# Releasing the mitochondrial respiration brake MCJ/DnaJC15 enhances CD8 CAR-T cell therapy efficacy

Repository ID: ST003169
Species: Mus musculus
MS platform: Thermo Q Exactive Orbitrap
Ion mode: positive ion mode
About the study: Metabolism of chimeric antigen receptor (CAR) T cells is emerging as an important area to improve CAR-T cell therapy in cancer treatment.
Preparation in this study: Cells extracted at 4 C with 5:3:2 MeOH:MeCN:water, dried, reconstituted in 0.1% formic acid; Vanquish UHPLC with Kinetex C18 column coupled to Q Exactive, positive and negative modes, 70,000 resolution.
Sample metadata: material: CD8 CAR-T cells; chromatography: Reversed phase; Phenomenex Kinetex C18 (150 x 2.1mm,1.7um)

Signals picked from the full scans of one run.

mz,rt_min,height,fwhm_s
216.923,0.65,1.9e7,1
351.057,0.65,6.5e6,1
419.045,0.65,3.3e6,1
410.856,0.65,2.3e6,1
232.897,0.65,2.1e6,1
219.083,0.65,2.1e6,2
478.844,0.65,1.9e6,1
412.853,0.65,1.7e6,1
487.032,0.65,1.6e6,1
164.930,0.65,1.6e6,2
546.831,0.65,1.6e6,1
342.869,0.65,1.6e6,1
283.070,0.65,1.9e7,1
175.119,0.65,7.8e6,2
104.107,0.65,7.5e6,1
80.948,0.65,4.0e6,2
299.044,0.65,3.3e6,1
206.894,0.65,1.9e6,1
409.016,0.65,1.6e6,1
280.092,0.66,3.1e6,1
341.029,0.66,2.7e6,2
191.040,0.66,1.6e6,2
239.106,0.66,7.6e7,1
261.088,0.66,4.0e7,2
477.205,0.66,9.1e6,1
277.062,0.66,5.9e6,1
169.058,0.66,2.4e6,2
398.987,0.66,1.8e6,1
90.055,0.66,1.8e6,2
262.077,0.66,1.5e6,1
521.169,0.66,1.4e6,1
218.114,0.66,1.4e7,2
240.096,0.66,8.6e6,1
298.154,0.66,8.0e6,1
499.187,0.66,6.7e6,1
203.053,0.66,6.5e6,2
114.066,0.66,4.1e6,1
207.985,0.66,2.7e6,3
198.001,0.66,2.0e6,2
134.045,0.66,1.5e6,2
478.194,0.66,1.5e6,1
147.076,0.67,9.8e6,2
132.077,0.67,7.4e6,1
162.112,0.67,6.5e6,2
98.984,0.67,4.8e6,1
148.060,0.67,4.2e6,2
352.165,0.67,2.9e6,1
130.050,0.67,2.7e6,2
257.968,0.67,2.0e6,2
184.073,0.67,1.8e6,2
456.212,0.67,1.4e6,2
118.086,0.67,5.9e6,2
370.175,0.67,2.8e6,1
549.972,0.67,2.7e6,3
577.967,0.67,2.5e6,3
126.022,0.67,1.5e6,2
116.071,0.68,4.8e6,1
98.984,0.68,6.2e6,1
116.071,0.69,6.9e6,2
98.984,0.70,6.0e6,2
277.176,0.71,1.6e6,2
98.512,0.78,2.0e6,2
89.507,0.78,1.9e6,2
130.008,0.78,2.0e6,2
98.512,0.79,2.1e6,1
118.086,0.80,2.6e6,4
89.507,0.80,2.7e6,2
130.008,0.80,2.6e6,1
158.961,0.80,1.6e6,1
81.521,0.80,1.4e6,1
90.526,0.80,2.1e6,3
143.040,0.82,2.2e6,9
158.003,0.82,1.3e7,9
176.013,0.82,1.5e6,7
81.521,0.83,1.9e6,2
89.507,0.84,3.6e6,2
98.512,0.84,3.6e6,2
90.526,0.84,2.6e6,2
89.507,0.85,3.6e6,1
81.521,0.86,2.1e6,2
90.526,0.87,2.7e6,2
89.507,0.87,3.7e6,4
204.123,0.89,6.6e6,2
98.512,0.89,3.9e6,4
307.083,0.90,3.7e7,1
308.090,0.90,2.9e7,1
150.058,0.90,1.2e7,1
170.081,0.90,3.6e6,1
102.128,0.90,3.0e6,2
133.032,0.90,1.4e6,1
130.050,0.90,1.8e7,1
205.029,0.90,3.7e6,1
90.526,0.90,2.7e6,3
118.123,0.90,2.6e6,1
206.048,0.90,2.2e6,1
403.233,0.90,2.1e6,88
174.034,0.90,2.0e6,1
176.030,0.90,1.9e6,1
202.029,0.90,1.8e6,1
139.050,0.90,1.7e6,1
263.160,0.90,1.4e6,1
182.081,0.91,1.1e7,2
165.055,0.91,2.0e6,1
90.526,0.93,2.7e6,1
81.521,0.93,2.3e6,1
132.102,0.96,1.5e7,1
89.507,0.96,4.3e6,4
132.102,0.97,2.7e7,2
86.097,0.97,4.9e6,2
158.961,0.97,2.3e6,11
89.507,0.98,4.3e6,3
110.020,0.98,1.5e6,4
81.521,1.00,2.4e6,5
132.102,1.02,2.9e7,2
86.097,1.03,4.6e6,2
133.105,1.03,2.0e6,2
89.507,1.03,4.6e6,4
98.512,1.03,4.4e6,2
81.521,1.03,2.4e6,2
130.008,1.04,1.9e6,2
98.512,1.04,4.5e6,2
90.526,1.04,3.1e6,4
158.961,1.04,2.4e6,14
98.512,1.05,4.5e6,2
90.526,1.06,3.3e6,1
130.008,1.06,1.8e6,11
89.507,1.07,4.7e6,1
110.020,1.07,1.8e6,6
89.507,1.10,4.8e6,3
173.078,1.10,2.9e6,2
89.507,1.12,4.7e6,2
81.521,1.12,2.6e6,5
89.507,1.13,4.8e6,2
81.521,1.14,2.6e6,2
110.020,1.14,2.0e6,5
145.035,1.14,1.4e6,15
98.512,1.14,4.5e6,5
89.507,1.16,4.6e6,2
90.526,1.19,3.1e6,2
145.035,1.19,1.4e6,5
89.507,1.20,4.6e6,2
98.512,1.22,4.3e6,1
81.521,1.24,2.6e6,6
110.020,1.24,1.8e6,3
89.507,1.25,4.7e6,2
98.512,1.25,4.5e6,3
158.961,1.25,2.4e6,4
158.003,1.27,8.3e6,19
89.507,1.27,4.8e6,4
98.512,1.27,4.3e6,2
130.008,1.28,1.7e6,24
89.507,1.28,4.4e6,1
110.020,1.30,1.8e6,2
90.526,1.31,3.2e6,1
81.521,1.31,2.4e6,1
110.020,1.31,1.8e6,2
90.526,1.33,3.2e6,4
158.961,1.33,2.4e6,3
89.507,1.34,4.6e6,1
98.512,1.34,4.6e6,3
90.526,1.34,3.1e6,2
81.521,1.34,2.4e6,1
89.507,1.35,4.7e6,4
81.521,1.38,2.5e6,2
110.020,1.39,1.7e6,2
98.512,1.39,4.5e6,2
89.507,1.41,4.7e6,3
81.521,1.41,2.6e6,9
158.961,1.41,2.4e6,6
145.035,1.41,1.5e6,21
166.086,1.42,8.7e6,3
90.526,1.42,3.2e6,1
143.040,1.42,1.4e6,18
98.512,1.42,4.4e6,3
90.526,1.43,3.2e6,3
89.507,1.46,3.6e6,1
89.507,1.47,3.7e6,5
158.961,1.48,2.3e6,7
81.521,1.54,2.3e6,2
98.512,1.54,2.5e6,2
90.526,1.55,2.8e6,3
89.507,1.55,2.6e6,2
89.507,1.57,2.4e6,1
90.526,1.57,2.8e6,2
81.521,1.60,2.0e6,2
98.512,1.61,2.1e6,2
158.961,1.63,2.3e6,10
89.507,1.63,2.2e6,3
90.526,1.66,2.5e6,6
81.521,1.66,1.8e6,1
217.105,1.69,3.4e6,2
195.123,1.69,2.8e6,2
81.521,1.69,1.8e6,3
81.521,1.71,1.7e6,1
111.020,1.72,1.5e6,9
81.521,1.74,1.9e6,2
709.935,1.74,2.2e6,1
710.078,1.74,2.1e6,1
828.090,1.74,1.6e6,1
710.222,1.74,1.6e6,1
